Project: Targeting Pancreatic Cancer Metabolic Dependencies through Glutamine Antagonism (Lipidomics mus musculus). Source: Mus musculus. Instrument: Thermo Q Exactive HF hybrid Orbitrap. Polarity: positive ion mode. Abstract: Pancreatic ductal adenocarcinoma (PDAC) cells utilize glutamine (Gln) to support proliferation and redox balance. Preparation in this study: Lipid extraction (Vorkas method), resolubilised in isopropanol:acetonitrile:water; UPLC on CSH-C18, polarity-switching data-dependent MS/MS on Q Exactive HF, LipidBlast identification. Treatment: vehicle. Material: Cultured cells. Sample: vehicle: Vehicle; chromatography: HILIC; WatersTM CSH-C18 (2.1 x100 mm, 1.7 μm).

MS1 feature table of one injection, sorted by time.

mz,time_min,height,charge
828.647,14.99,9.5e4,1
804.589,14.99,8.1e4,1
795.635,14.99,7.8e4,-
879.581,14.99,6.0e4,-
744.591,14.99,5.8e4,1
802.573,14.99,5.3e4,-
651.640,14.99,3.4e4,-
824.614,14.99,3.3e4,-
586.517,14.99,3.2e4,-
539.504,14.99,3.1e4,-
561.485,14.99,2.6e4,-
880.613,14.99,2.0e4,-
665.656,14.99,2.0e4,-
372.184,14.99,1.7e4,-
983.258,14.99,1.5e4,1
405.246,14.99,1.5e4,-
614.482,14.99,1.3e4,-
780.590,15.01,2.0e5,1
825.684,15.01,4.3e4,-
572.525,15.01,3.9e4,-
644.597,15.01,2.4e4,-
374.326,15.01,1.4e4,-
570.547,15.03,1.8e5,-
776.556,15.03,9.1e4,1
626.514,15.03,8.2e4,-
666.581,15.03,2.2e4,-
556.530,15.03,2.0e4,-
471.477,15.03,1.5e4,-
587.501,15.03,1.4e4,-
356.335,15.03,1.4e4,-
598.541,15.06,1.9e5,1
603.496,15.06,1.0e5,1
855.581,15.06,9.2e4,-
662.572,15.06,8.2e4,-
563.504,15.06,3.4e4,-
648.604,15.06,1.7e4,-
357.147,15.06,1.4e4,-
822.634,15.08,1.5e5,-
666.687,15.08,1.1e5,1
652.672,15.08,9.9e4,1
587.549,15.08,9.7e4,1
679.432,15.08,7.0e4,1
966.574,15.08,3.7e4,1
590.550,15.08,2.3e4,-
638.656,15.08,2.0e4,-
589.447,15.08,1.9e4,-
737.484,15.08,1.9e4,-
881.596,15.10,2.0e5,1
627.535,15.10,1.9e5,1
624.556,15.10,1.5e5,1
685.588,15.10,1.4e5,1
629.512,15.10,7.3e4,1
854.578,15.10,7.0e4,-
832.690,15.10,6.3e4,1
939.555,15.10,4.1e4,1
812.593,15.10,4.1e4,-
812.653,15.10,3.6e4,-
806.647,15.10,3.1e4,-
385.273,15.10,3.0e4,-
878.623,15.10,2.8e4,1
908.615,15.10,1.9e4,-
467.434,15.10,1.4e4,-
670.577,15.13,1.6e5,1
1220.345,15.13,1.1e5,1
675.533,15.13,1.1e5,1
824.653,15.13,1.0e5,1
1261.371,15.13,8.4e4,1
653.550,15.13,7.9e4,-
711.603,15.13,7.5e4,1
804.587,15.13,5.4e4,-
558.434,15.13,1.8e4,-
599.461,15.13,1.6e4,-
556.442,15.13,1.4e4,-
445.452,15.13,1.3e4,-
1263.371,15.15,9.6e4,1
778.572,15.15,9.2e4,-
800.554,15.15,4.1e4,-
361.235,15.15,2.8e4,-
1210.823,15.15,2.3e4,-
586.465,15.15,2.1e4,-
779.660,15.15,1.4e4,-
850.671,15.17,1.3e5,1
686.572,15.17,1.0e5,-
691.527,15.17,7.5e4,-
760.584,15.17,5.3e4,1
840.630,15.17,5.3e4,-
798.601,15.17,4.8e4,-
819.653,15.17,4.5e4,-
599.501,15.17,4.2e4,-
531.441,15.17,4.1e4,-
594.546,15.17,2.5e4,-
686.438,15.17,2.2e4,-
371.162,15.17,1.6e4,-
624.640,15.17,1.4e4,-
774.538,15.19,1.9e5,1
801.684,15.19,1.0e5,-
780.588,15.19,8.3e4,1
823.638,15.19,7.5e4,-
736.608,15.19,3.4e4,-
907.612,15.19,3.4e4,-
589.555,15.19,2.2e4,-
521.454,15.19,1.9e4,-
395.311,15.19,1.7e4,-
767.583,15.19,1.6e4,-
636.556,15.21,1.4e5,1
641.512,15.21,8.7e4,1
618.546,15.21,7.7e4,-
361.273,15.21,7.4e4,-
792.634,15.21,4.0e4,-
848.650,15.21,3.3e4,-
785.232,15.21,1.7e4,-
351.250,15.21,1.5e4,-
828.299,15.24,1.5e5,1
662.572,15.24,9.3e4,-
814.284,15.24,5.6e4,1
763.640,15.24,3.9e4,-
503.107,15.24,3.3e4,-
794.585,15.24,3.1e4,1
596.592,15.24,2.1e4,-
420.295,15.24,1.3e4,-
917.669,15.26,1.1e5,1
878.155,15.26,9.8e4,-
677.569,15.26,7.4e4,1
907.636,15.26,6.2e4,-
1005.621,15.26,6.0e4,1
426.319,15.26,5.3e4,-
672.614,15.26,4.7e4,-
415.036,15.26,4.5e4,-
533.884,15.26,3.6e4,-
806.607,15.26,3.5e4,-
531.477,15.26,3.5e4,-
923.607,15.26,3.1e4,1
936.617,15.26,2.3e4,-
357.067,15.26,1.7e4,-
766.534,15.26,1.6e4,-
822.658,15.29,1.4e5,2
864.645,15.29,1.0e5,2
529.461,15.29,9.7e4,-
786.637,15.29,3.5e4,-
949.621,15.29,2.4e4,-
504.353,15.29,1.5e4,-
390.184,15.29,1.4e4,-
475.414,15.32,1.9e5,1
590.534,15.32,1.6e5,1
838.629,15.32,1.2e5,1
419.352,15.32,6.5e4,1
776.555,15.32,6.1e4,-
868.613,15.32,5.2e4,-
585.556,15.32,4.3e4,-
387.289,15.32,3.6e4,-
816.588,15.32,2.6e4,-
405.246,15.32,1.7e4,-
799.510,15.32,1.7e4,-
393.290,15.32,1.5e4,-
360.362,15.32,1.4e4,-
455.312,15.32,1.4e4,-
369.428,15.32,1.4e4,-
839.700,15.34,1.3e5,1
672.593,15.34,1.1e5,1
868.679,15.34,9.0e4,1
677.548,15.34,7.8e4,-
713.619,15.34,5.3e4,-
979.606,15.34,4.2e4,1
861.681,15.34,3.3e4,-
551.503,15.36,1.6e5,1
570.545,15.36,1.5e5,1
611.572,15.36,1.4e5,-
627.567,15.36,5.9e4,-
650.572,15.36,2.1e4,-
405.347,15.36,1.6e4,-
668.262,15.36,1.3e4,-
788.653,15.38,1.7e5,1
561.524,15.38,1.3e5,1
703.598,15.38,1.2e5,-
784.622,15.38,1.1e5,1
688.587,15.38,8.9e4,-
762.637,15.38,7.3e4,-
544.530,15.38,2.8e4,-
1057.277,15.38,2.3e4,-
602.980,15.38,1.5e4,-
633.486,15.40,1.7e5,-
595.529,15.40,1.2e5,-
702.489,15.40,9.5e4,1
1196.038,15.40,2.9e4,-
1056.275,15.40,2.2e4,-
356.291,15.40,1.9e4,-
659.501,15.43,1.3e5,1
874.652,15.43,8.3e4,1
621.545,15.43,7.1e4,-
810.636,15.43,2.5e4,-
372.100,15.43,1.4e4,-
613.476,15.43,1.4e4,-
596.561,15.45,1.8e5,1
800.616,15.45,5.4e4,-
369.122,15.45,2.2e4,-
469.329,15.45,1.9e4,-
792.671,15.48,1.5e5,1
637.588,15.48,9.2e4,-
782.606,15.48,8.4e4,1
774.601,15.48,7.0e4,1
917.642,15.48,6.0e4,-
681.229,15.48,3.1e4,-
462.361,15.48,2.1e4,-
744.591,15.48,2.0e4,-
414.231,15.48,1.8e4,-
560.950,15.48,1.5e4,-
922.659,15.50,1.1e5,-
530.465,15.50,3.7e4,-
587.515,15.50,2.7e4,-
891.626,15.52,8.3e4,1
896.643,15.52,7.2e4,1
842.719,15.52,3.3e4,-
384.207,15.52,2.7e4,-
976.603,15.52,2.3e4,-
356.335,15.52,2.0e4,-
359.240,15.52,2.0e4,-
432.280,15.52,1.4e4,-
625.623,15.55,1.4e5,-
746.607,15.55,1.2e5,1
677.569,15.55,9.3e4,-
616.564,15.55,8.2e4,-
672.613,15.55,5.2e4,-
600.556,15.55,3.5e4,-
474.268,15.55,3.2e4,-
605.511,15.55,2.6e4,-
607.210,15.55,2.1e4,-
852.684,15.55,1.5e4,-
512.504,15.55,1.5e4,-
827.699,15.58,1.7e5,-
800.653,15.58,1.6e5,1
733.718,15.58,5.2e4,-
728.495,15.58,4.8e4,-
753.572,15.58,3.9e4,-
699.626,15.58,3.0e4,-
638.608,15.58,2.7e4,1
772.621,15.58,2.0e4,-
826.669,15.60,5.9e4,-
841.715,15.60,2.8e4,-
822.636,15.60,2.1e4,-
707.702,15.60,1.7e4,-
403.426,15.60,1.4e4,-
627.532,15.62,8.2e4,-
908.644,15.62,6.8e4,-
623.581,15.62,3.1e4,-
675.532,15.62,2.2e4,-
592.566,15.65,1.8e5,1
650.620,15.65,1.6e5,1
605.551,15.65,8.0e4,-
563.501,15.65,4.8e4,-
541.519,15.65,4.6e4,-
679.672,15.65,3.0e4,-
693.687,15.65,2.9e4,1
614.548,15.65,2.6e4,-
523.509,15.65,2.3e4,-
567.535,15.67,1.4e5,1
589.517,15.67,1.1e5,1
798.635,15.67,8.8e4,-
705.614,15.67,6.7e4,1
549.524,15.67,5.1e4,1
363.289,15.67,3.1e4,-
584.561,15.67,2.8e4,-
625.588,15.67,2.5e4,-
729.497,15.67,2.5e4,-
685.517,15.67,2.2e4,-
615.411,15.67,1.5e4,-
824.651,15.69,1.4e5,1
834.679,15.69,1.3e5,-
812.697,15.69,1.0e5,-
593.551,15.69,4.4e4,-
566.570,15.69,3.3e4,-
883.613,15.69,2.8e4,-
994.605,15.69,1.6e4,-
631.527,15.71,1.2e5,1
854.699,15.71,9.7e4,1
1410.410,15.71,8.9e4,1
850.666,15.71,6.6e4,1
652.588,15.71,6.2e4,1
909.627,15.71,5.2e4,1
591.536,15.71,4.7e4,-
657.543,15.71,3.9e4,-
615.532,15.71,3.4e4,-
696.650,15.71,3.1e4,1
667.599,15.71,2.9e4,-
935.643,15.71,2.4e4,-
652.626,15.71,1.8e4,-
708.512,15.71,1.7e4,-
560.950,15.71,1.5e4,-
385.178,15.71,1.5e4,-
622.614,15.73,9.9e4,-
1368.382,15.73,8.4e4,1
355.070,15.73,7.9e4,1
672.593,15.73,6.1e4,1
1409.409,15.73,6.0e4,-
902.319,15.73,5.2e4,1
1132.294,15.73,3.0e4,-
548.916,15.73,2.7e4,-
691.485,15.73,2.7e4,1
1130.295,15.73,2.3e4,1
681.671,15.73,1.8e4,-
666.640,15.76,1.2e5,1
780.588,15.76,5.3e4,-
677.548,15.76,4.8e4,-
624.623,15.76,3.4e4,-
537.879,15.76,3.0e4,-
846.680,15.76,2.8e4,-
628.551,15.76,2.1e4,-
1173.321,15.76,1.9e4,-
593.598,15.78,1.7e5,1
758.606,15.78,1.7e5,1
651.651,15.78,1.7e5,1
653.548,15.78,1.5e5,1
631.566,15.78,1.4e5,1
648.629,15.78,1.4e5,1
648.593,15.78,1.3e5,1
670.611,15.78,7.2e4,1
784.622,15.78,6.9e4,-
852.689,15.78,6.6e4,1
674.609,15.78,6.3e4,-
689.620,15.78,5.6e4,1
679.564,15.78,5.2e4,-
694.719,15.78,4.5e4,-
749.538,15.78,3.7e4,-
680.703,15.78,3.6e4,1
389.305,15.78,2.0e4,-
778.590,15.78,1.8e4,-
610.577,15.78,1.8e4,-
798.682,15.81,1.8e5,1
634.613,15.81,1.7e5,-
605.551,15.81,1.6e5,1
627.532,15.81,1.5e5,1
656.595,15.81,1.5e5,1
692.667,15.81,1.1e5,1
616.603,15.81,8.5e4,1
644.595,15.81,5.3e4,-
690.603,15.81,4.5e4,-
372.100,15.81,1.6e4,-
741.568,15.81,1.4e4,-
803.700,15.83,8.3e4,-
622.577,15.83,7.5e4,1
663.604,15.83,5.5e4,-
580.566,15.83,5.0e4,-
863.698,15.85,1.2e5,1
679.585,15.85,1.2e5,-
870.695,15.85,1.0e5,1
608.598,15.85,4.8e4,-
646.577,15.85,4.2e4,-
804.585,15.85,3.0e4,-
892.676,15.85,1.9e4,-
830.601,15.85,1.7e4,-
786.638,15.87,1.4e5,1
782.603,15.87,9.0e4,-
601.517,15.87,8.8e4,1
808.619,15.87,3.5e4,1
812.653,15.87,2.6e4,-
895.640,15.89,1.3e5,1
844.678,15.89,1.2e5,1
853.655,15.89,1.0e5,-
1007.637,15.89,7.0e4,1
980.618,15.89,6.5e4,-
834.674,15.89,4.6e4,-
913.668,15.89,4.5e4,-
596.561,15.89,3.8e4,-
826.689,15.89,3.6e4,-
866.661,15.89,3.5e4,1
554.393,15.92,1.5e4,-
613.588,15.94,9.0e4,-
385.226,15.94,1.7e4,-
579.535,15.96,1.7e5,1
1485.427,15.96,1.0e5,-
1443.402,15.96,9.8e4,1
631.567,15.96,8.6e4,-
619.506,15.96,7.5e4,-
655.598,15.96,7.0e4,-
688.509,15.96,6.3e4,-
648.593,15.96,5.8e4,-
430.389,15.96,1.4e4,-
671.559,15.98,1.9e5,1
661.517,15.98,1.2e5,1
730.520,15.98,8.5e4,-
707.630,15.98,6.4e4,1
722.528,15.98,6.2e4,1
367.320,15.98,3.7e4,-
704.505,15.98,2.8e4,-
441.297,15.98,2.1e4,-
753.428,15.98,2.0e4,-
405.246,15.98,1.7e4,-
399.250,15.98,1.6e4,-
405.300,15.98,1.4e4,-
763.554,16.01,1.4e5,1
705.500,16.01,1.2e5,1
806.621,16.01,1.0e5,1
860.695,16.01,9.6e4,-
792.605,16.01,8.3e4,1
838.712,16.01,7.9e4,-
852.647,16.01,6.0e4,-
572.561,16.01,3.9e4,-
636.629,16.01,2.8e4,-
727.483,16.01,2.3e4,-
744.593,16.03,1.8e5,1
727.566,16.03,6.8e4,1
